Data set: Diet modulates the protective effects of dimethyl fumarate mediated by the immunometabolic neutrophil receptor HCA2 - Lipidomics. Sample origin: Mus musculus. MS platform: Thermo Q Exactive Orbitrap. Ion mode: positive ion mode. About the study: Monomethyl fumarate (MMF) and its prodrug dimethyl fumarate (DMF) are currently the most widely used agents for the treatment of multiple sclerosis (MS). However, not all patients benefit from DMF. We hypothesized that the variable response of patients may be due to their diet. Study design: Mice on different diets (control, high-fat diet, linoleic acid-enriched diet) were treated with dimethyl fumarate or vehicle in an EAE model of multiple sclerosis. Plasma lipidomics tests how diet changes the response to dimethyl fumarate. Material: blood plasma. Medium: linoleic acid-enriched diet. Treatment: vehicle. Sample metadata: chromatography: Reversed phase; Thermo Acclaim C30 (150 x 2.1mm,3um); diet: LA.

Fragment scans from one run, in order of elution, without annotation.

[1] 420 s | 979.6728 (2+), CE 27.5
179.748 [151]
307.265 [264]
309.279 [1000]
338.328 [214]
650.373 [272]
891.599 [250]

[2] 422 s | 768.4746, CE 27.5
55.049 [20]
86.097 [275]
91.950 [42]
91.955 [20]
146.982 [1000]
164.992 [17]
183.176 [23]
184.074 [36]
221.076 [15]
239.239 [24]
413.210 [19]
495.443 [320]
495.510 [11]
517.425 [456]
579.081 [17]
641.418 [307]
700.492 [230]

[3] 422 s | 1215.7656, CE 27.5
84.943 [43]
91.951 [162]
135.086 [68]
465.907 [48]
504.495 [62]
931.438 [59]
1051.409 [62]
1215.776 [1000]

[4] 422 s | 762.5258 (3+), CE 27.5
182.779 [33]
184.074 [314]
241.323 [40]
280.658 [44]
309.279 [1000]
310.284 [108]
406.847 [51]
434.394 [48]
481.236 [244]
497.706 [43]
525.631 [47]
552.126 [51]
569.815 [45]
822.169 [63]
905.065 [56]
2108.463 [59]

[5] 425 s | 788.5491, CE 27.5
86.097 [115]
91.953 [285]
108.108 [66]
148.004 [1000]
184.074 [382]
395.252 [125]
481.233 [93]
502.263 [151]
576.580 [84]
772.812 [79]

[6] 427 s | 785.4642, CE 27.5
86.097 [362]
91.952 [538]
142.176 [137]
146.982 [1000]
184.074 [445]
290.702 [178]
380.901 [133]
517.426 [390]
534.428 [149]
641.415 [289]
700.484 [229]
763.543 [152]

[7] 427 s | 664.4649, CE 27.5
91.947 [224]
91.953 [404]
126.061 [111]
146.982 [397]
184.075 [241]
250.178 [118]
298.694 [128]
431.965 [136]
478.459 [113]
540.479 [1000]
664.463 [157]

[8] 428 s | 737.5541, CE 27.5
51.860 [110]
54.765 [139]
60.110 [127]
60.165 [121]
61.955 [122]
62.531 [170]
65.674 [144]
69.479 [121]
72.618 [118]
91.950 [541]
184.074 [1000]

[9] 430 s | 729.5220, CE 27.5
61.928 [36]
86.097 [103]
91.948 [42]
91.953 [127]
100.974 [38]
146.982 [257]
147.986 [42]
148.987 [58]
184.074 [1000]
185.078 [132]
236.788 [42]
251.718 [37]
345.397 [43]
412.132 [36]
489.143 [46]
524.469 [64]
546.452 [63]
729.524 [40]

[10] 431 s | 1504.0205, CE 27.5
120.782 [402]
133.961 [365]
146.982 [1000]
164.324 [392]
199.415 [364]
206.734 [372]
230.184 [415]
261.297 [425]
287.224 [345]
299.813 [344]
468.732 [370]
540.474 [615]
641.411 [624]
643.470 [746]
664.469 [510]
718.591 [443]
910.761 [456]
942.804 [394]

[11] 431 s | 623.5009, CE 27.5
67.055 [754]
69.070 [434]
79.054 [640]
81.070 [1000]
91.054 [488]
91.949 [472]
91.954 [533]
93.070 [562]
95.086 [919]
105.071 [435]
107.086 [519]
109.102 [559]
133.102 [648]
184.075 [402]
306.807 [412]
335.045 [394]
406.667 [413]
410.338 [434]

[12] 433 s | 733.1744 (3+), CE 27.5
177.112 [42]
184.074 [612]
185.077 [162]
186.079 [55]
295.557 [38]
309.279 [1000]
310.281 [69]
371.931 [38]
549.651 [40]
989.889 [59]
1001.261 [54]
1138.471 [57]

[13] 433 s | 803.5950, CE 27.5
72.936 [14]
86.097 [105]
91.949 [35]
91.955 [28]
125.000 [25]
146.982 [230]
184.074 [1000]
184.098 [21]
185.078 [76]
598.490 [19]
619.465 [37]
620.477 [193]
623.771 [17]
744.465 [27]

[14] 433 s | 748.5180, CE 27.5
71.925 [18]
87.044 [50]
89.060 [124]
91.953 [70]
133.087 [93]
177.113 [23]
184.074 [1000]
309.280 [236]
310.282 [85]
631.557 [23]

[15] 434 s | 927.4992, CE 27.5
91.949 [590]
309.281 [423]
464.024 [432]
540.474 [988]
646.730 [502]
664.467 [1000]
718.455 [501]
720.469 [476]
723.541 [590]
750.867 [510]
900.191 [479]

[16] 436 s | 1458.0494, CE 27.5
104.108 [50]
132.843 [39]
146.982 [65]
161.194 [40]
184.074 [1000]
261.229 [42]
312.688 [40]
415.224 [45]
1317.479 [47]

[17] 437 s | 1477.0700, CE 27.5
146.983 [753]
339.837 [222]
469.511 [302]
540.477 [1000]
593.455 [868]
664.471 [825]
717.451 [427]
723.538 [419]
776.524 [431]
778.142 [293]
1211.593 [291]

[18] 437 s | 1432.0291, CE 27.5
126.055 [216]
146.982 [197]
184.074 [1000]
186.077 [181]
204.087 [359]
236.063 [103]
264.270 [272]
356.256 [118]
459.176 [112]
800.448 [108]
887.508 [122]
1027.394 [127]

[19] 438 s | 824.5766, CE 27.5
62.077 [30]
86.097 [73]
91.949 [150]
91.955 [96]
104.108 [33]
146.983 [48]
151.187 [32]
184.074 [1000]
290.729 [39]
641.513 [88]

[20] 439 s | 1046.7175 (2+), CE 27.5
164.047 [61]
177.113 [74]
309.280 [1000]
310.283 [166]
436.556 [79]
540.480 [86]
560.859 [82]
989.585 [100]
1028.090 [107]

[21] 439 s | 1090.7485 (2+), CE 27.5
179.830 [106]
182.126 [95]
207.685 [114]
249.501 [116]
302.201 [119]
309.280 [1000]
310.284 [259]
569.218 [145]
783.982 [151]
865.790 [157]

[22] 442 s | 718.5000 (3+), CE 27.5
177.113 [46]
184.074 [176]
236.831 [43]
300.223 [47]
309.280 [1000]
310.284 [195]
486.170 [60]
556.002 [52]
1038.332 [59]
1123.362 [68]
1502.754 [75]

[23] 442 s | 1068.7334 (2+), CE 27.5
163.886 [70]
234.929 [94]
309.279 [1000]
310.283 [157]
694.465 [110]
1125.710 [118]
1164.511 [128]
1523.283 [145]
2029.724 [129]

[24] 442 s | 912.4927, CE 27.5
86.097 [323]
89.060 [540]
91.949 [821]
91.955 [633]
133.087 [447]
146.983 [942]
217.263 [315]
257.117 [406]
309.279 [424]
455.070 [393]
593.454 [1000]
619.462 [405]
738.040 [458]
839.749 [469]
906.918 [375]

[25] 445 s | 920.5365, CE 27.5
86.097 [274]
91.055 [27]
91.951 [97]
116.143 [35]
146.982 [403]
185.815 [32]
209.906 [30]
270.810 [29]
408.802 [32]
647.510 [38]
669.487 [1000]
745.170 [35]
793.477 [184]
852.551 [56]

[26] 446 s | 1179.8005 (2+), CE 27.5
212.500 [342]
247.144 [412]
421.405 [431]
439.811 [402]
456.343 [408]
593.458 [829]
619.477 [642]
657.554 [479]
669.487 [1000]
672.119 [428]
752.527 [812]

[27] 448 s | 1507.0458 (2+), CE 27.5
547.475 [209]
569.458 [862]
570.460 [302]
593.462 [484]
619.475 [287]
620.479 [213]
693.453 [500]
694.452 [285]
717.451 [268]
718.454 [225]
752.522 [1000]
753.535 [223]
776.528 [186]
802.537 [226]
803.549 [188]
1458.982 [223]
1756.400 [190]
2288.747 [235]

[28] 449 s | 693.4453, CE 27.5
88.958 [55]
91.952 [272]
146.982 [807]
184.074 [1000]
185.077 [136]
312.100 [58]
373.989 [72]
547.473 [80]
569.453 [171]

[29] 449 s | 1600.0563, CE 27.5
132.581 [231]
146.982 [959]
195.268 [235]
206.273 [233]
223.194 [281]
344.623 [309]
345.988 [280]
355.088 [341]
491.324 [369]
569.458 [1000]
606.450 [346]
619.475 [830]
693.445 [606]
743.472 [870]
752.526 [872]
802.543 [678]
1109.491 [442]
1418.965 [351]

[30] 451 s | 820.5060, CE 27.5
77.049 [19]
81.070 [22]
86.097 [407]
91.949 [56]
91.955 [34]
95.086 [33]
146.982 [1000]
184.075 [52]
188.009 [24]
283.206 [28]
377.269 [29]
465.237 [40]
547.473 [271]
569.456 [831]
637.477 [87]
693.449 [296]
752.524 [204]
761.473 [44]

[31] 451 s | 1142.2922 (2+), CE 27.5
282.909 [76]
445.344 [86]
510.447 [85]
547.476 [276]
569.457 [1000]
570.461 [199]
619.474 [777]
620.475 [213]
693.446 [558]
694.456 [146]
743.466 [296]
752.523 [661]
753.533 [247]
773.450 [87]
802.537 [352]
1355.170 [108]
1625.661 [106]
2187.758 [119]

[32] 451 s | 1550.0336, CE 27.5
146.982 [437]
154.680 [76]
261.449 [115]
338.698 [125]
359.636 [102]
364.525 [99]
547.475 [226]
569.455 [1000]
669.485 [162]
693.440 [501]
752.525 [526]
761.468 [179]
1134.737 [181]
1155.793 [133]
1159.758 [163]

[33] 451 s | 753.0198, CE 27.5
57.070 [19]
81.070 [33]
86.097 [344]
91.954 [23]
95.086 [35]
109.102 [27]
123.117 [17]
146.982 [1000]
147.985 [17]
184.074 [20]
211.206 [19]
465.240 [26]
547.473 [158]
548.477 [43]
569.456 [461]
570.457 [130]
693.455 [80]
694.447 [41]

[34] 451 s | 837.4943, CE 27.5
86.097 [347]
91.952 [562]
146.982 [1000]
343.031 [127]
361.396 [114]
400.776 [131]
484.277 [126]
547.469 [229]
569.455 [952]
693.446 [339]
752.519 [219]

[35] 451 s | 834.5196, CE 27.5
69.052 [71]
86.097 [248]
91.951 [283]
146.982 [482]
184.074 [1000]
185.078 [220]
186.078 [200]
262.148 [72]
312.159 [65]
408.480 [83]
424.151 [65]
447.154 [79]
547.475 [216]
569.454 [351]
589.988 [83]
618.193 [75]
693.443 [114]
813.452 [81]

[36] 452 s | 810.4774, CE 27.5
75.072 [49]
86.097 [182]
91.948 [93]
91.954 [155]
146.982 [485]
184.074 [1000]
185.077 [121]
245.862 [62]
333.844 [56]
547.471 [95]
560.760 [56]
569.455 [453]
653.325 [73]
693.447 [189]
752.522 [90]
781.846 [63]
788.953 [62]

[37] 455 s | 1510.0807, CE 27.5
125.000 [33]
146.982 [283]
184.074 [1000]
198.090 [58]
528.474 [37]
569.453 [93]
570.459 [74]
571.463 [38]
574.499 [30]
595.467 [97]
596.474 [79]
693.448 [31]
694.455 [41]
719.459 [42]
752.516 [54]
753.521 [51]
778.534 [42]
779.542 [28]

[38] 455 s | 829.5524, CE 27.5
81.070 [35]
86.097 [405]
87.100 [49]
91.951 [113]
93.070 [31]
109.101 [42]
146.982 [1000]
147.986 [54]
184.074 [596]
337.279 [34]
338.278 [54]
465.238 [33]
624.504 [107]
645.484 [114]
646.490 [827]
694.873 [35]
770.476 [94]
829.556 [37]

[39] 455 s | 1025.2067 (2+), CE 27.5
149.573 [33]
155.071 [42]
177.113 [50]
180.887 [31]
275.229 [41]
309.279 [1000]
310.283 [177]
354.795 [45]
362.108 [44]
380.276 [47]
460.714 [47]
561.323 [63]
582.766 [60]
699.218 [64]
753.537 [77]
1538.884 [65]

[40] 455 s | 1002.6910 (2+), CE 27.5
143.058 [26]
177.113 [49]
182.554 [29]
303.535 [35]
309.279 [1000]
310.283 [154]
327.972 [44]
461.643 [42]
684.152 [48]
772.304 [48]
1935.231 [59]

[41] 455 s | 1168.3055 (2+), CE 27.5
246.881 [242]
256.870 [245]
295.953 [284]
330.605 [238]
397.144 [265]
544.760 [319]
569.458 [987]
595.474 [1000]
619.474 [462]
627.247 [352]
645.488 [725]
693.448 [469]
719.472 [353]
741.247 [297]
752.525 [437]
753.520 [408]
778.542 [488]
2232.916 [476]

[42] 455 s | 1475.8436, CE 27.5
129.969 [567]
146.983 [1000]
204.088 [951]
264.271 [560]
391.799 [479]
393.075 [523]
423.712 [485]
1025.327 [702]

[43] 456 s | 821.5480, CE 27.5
85.055 [50]
86.097 [401]
91.950 [225]
104.938 [53]
146.982 [1000]
147.987 [55]
161.964 [59]
184.074 [130]
195.043 [52]
255.091 [55]
548.480 [248]
569.454 [127]
570.458 [819]
638.485 [141]
686.016 [52]
694.450 [376]
753.528 [289]
762.480 [88]

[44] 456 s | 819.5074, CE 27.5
58.058 [115]
86.097 [140]
91.951 [842]
162.956 [315]
174.826 [137]
179.084 [140]
184.074 [1000]
399.897 [135]
413.486 [141]
441.804 [159]
524.399 [140]

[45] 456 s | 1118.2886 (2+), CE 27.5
155.132 [417]
186.911 [541]
224.929 [475]
230.659 [492]
232.511 [479]
298.962 [572]
499.423 [694]
511.450 [702]
569.452 [891]
617.338 [731]
693.444 [1000]
778.549 [925]
1229.587 [886]

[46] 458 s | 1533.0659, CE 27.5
114.064 [207]
131.010 [186]
145.735 [211]
146.982 [1000]
148.539 [197]
184.074 [432]
595.471 [310]
619.472 [381]
620.470 [404]
1077.448 [249]
1278.864 [281]

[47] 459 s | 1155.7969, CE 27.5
81.956 [144]
86.097 [423]
91.950 [1000]
146.982 [772]
189.835 [183]
304.922 [190]
434.502 [191]
595.466 [267]
970.663 [208]
1006.608 [227]

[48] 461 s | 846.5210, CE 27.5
79.940 [20]
81.070 [24]
86.097 [411]
91.951 [84]
91.956 [21]
95.086 [28]
146.982 [1000]
184.074 [55]
439.222 [24]
465.241 [22]
573.488 [288]
595.472 [850]
622.327 [21]
663.507 [39]
666.541 [23]
719.465 [335]
778.536 [202]
787.472 [24]

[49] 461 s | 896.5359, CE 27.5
66.928 [10]
71.073 [16]
81.070 [17]
86.097 [240]
89.060 [21]
91.952 [109]
146.982 [545]
326.969 [14]
337.274 [41]
465.244 [24]
489.241 [25]
623.506 [86]
645.488 [1000]
769.478 [250]
828.554 [133]

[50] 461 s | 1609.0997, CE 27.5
131.534 [137]
146.982 [1000]
147.319 [144]
184.073 [430]
206.228 [165]
211.651 [168]
216.999 [160]
220.639 [192]
289.546 [181]
409.232 [264]
564.047 [218]
595.474 [571]
619.473 [529]
620.474 [396]
645.491 [926]
646.493 [477]

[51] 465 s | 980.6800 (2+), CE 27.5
153.380 [21]
161.720 [24]
171.773 [28]
177.112 [49]
191.628 [30]
222.171 [29]
234.668 [29]
265.253 [28]
289.037 [31]
309.280 [1000]
310.283 [218]
497.917 [36]
513.389 [35]
523.562 [36]
559.865 [36]
817.490 [45]

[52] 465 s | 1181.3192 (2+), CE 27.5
186.613 [114]
234.776 [131]
311.344 [117]
402.051 [124]
455.903 [135]
521.244 [193]
595.471 [1000]
596.474 [423]
645.490 [914]
646.497 [350]
652.474 [173]
719.459 [616]
720.465 [267]
769.483 [412]
778.540 [871]
779.548 [254]
828.555 [322]
1776.024 [208]

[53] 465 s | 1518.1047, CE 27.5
146.241 [326]
146.983 [706]
184.075 [1000]
310.324 [299]
373.242 [317]
373.582 [326]
413.589 [296]
487.745 [330]
528.482 [429]
529.479 [421]
535.794 [343]
593.588 [435]
645.487 [979]
646.492 [407]
652.469 [443]
653.463 [393]
715.976 [311]
761.366 [344]

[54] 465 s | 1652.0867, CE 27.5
132.651 [183]
146.982 [649]
170.534 [285]
204.655 [248]
269.786 [273]
276.223 [277]
307.248 [280]
595.476 [1000]
644.410 [378]
645.492 [815]
750.050 [319]
758.746 [429]
769.484 [447]
778.544 [541]
828.547 [489]

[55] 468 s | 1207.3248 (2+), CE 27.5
191.603 [74]
255.979 [83]
305.113 [87]
313.854 [112]
417.498 [109]
595.474 [396]
596.475 [235]
645.485 [1000]
646.490 [500]
719.465 [129]
769.484 [317]
770.492 [166]
778.546 [229]
828.554 [272]
829.559 [314]
1357.652 [140]
2057.861 [143]

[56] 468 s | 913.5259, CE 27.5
86.097 [249]
88.117 [139]
91.951 [748]
106.945 [157]
112.839 [149]
146.982 [562]
523.491 [181]
645.489 [1000]
662.067 [181]
769.472 [320]

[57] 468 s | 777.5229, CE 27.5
57.964 [168]
86.097 [406]
91.953 [773]
111.102 [188]
146.982 [618]
151.070 [207]
184.074 [1000]
385.326 [200]
459.493 [222]
572.475 [393]
594.457 [386]

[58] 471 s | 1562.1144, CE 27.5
125.000 [30]
146.982 [36]
169.243 [11]
184.074 [1000]
184.098 [18]
198.089 [19]
217.798 [12]
339.949 [13]
352.136 [15]
487.070 [17]
595.470 [15]
645.489 [111]
769.477 [29]
806.587 [16]
828.557 [29]
922.195 [17]
1185.219 [21]
1424.334 [20]

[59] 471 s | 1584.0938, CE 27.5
146.982 [641]
169.128 [89]
195.520 [85]
198.088 [106]
476.646 [116]
595.472 [752]
619.476 [368]
620.477 [133]
645.488 [1000]
719.468 [269]
742.070 [108]
743.466 [144]
769.480 [225]
778.541 [427]
821.365 [125]
828.553 [231]
1226.251 [135]
1424.612 [141]

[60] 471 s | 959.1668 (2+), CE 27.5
133.086 [111]
177.112 [38]
199.423 [37]
231.050 [39]
266.671 [37]
309.280 [1000]
310.283 [167]
322.252 [42]
332.680 [47]
357.375 [47]
358.510 [51]
520.872 [45]
974.611 [52]
1196.415 [53]
1370.404 [56]
1477.076 [68]
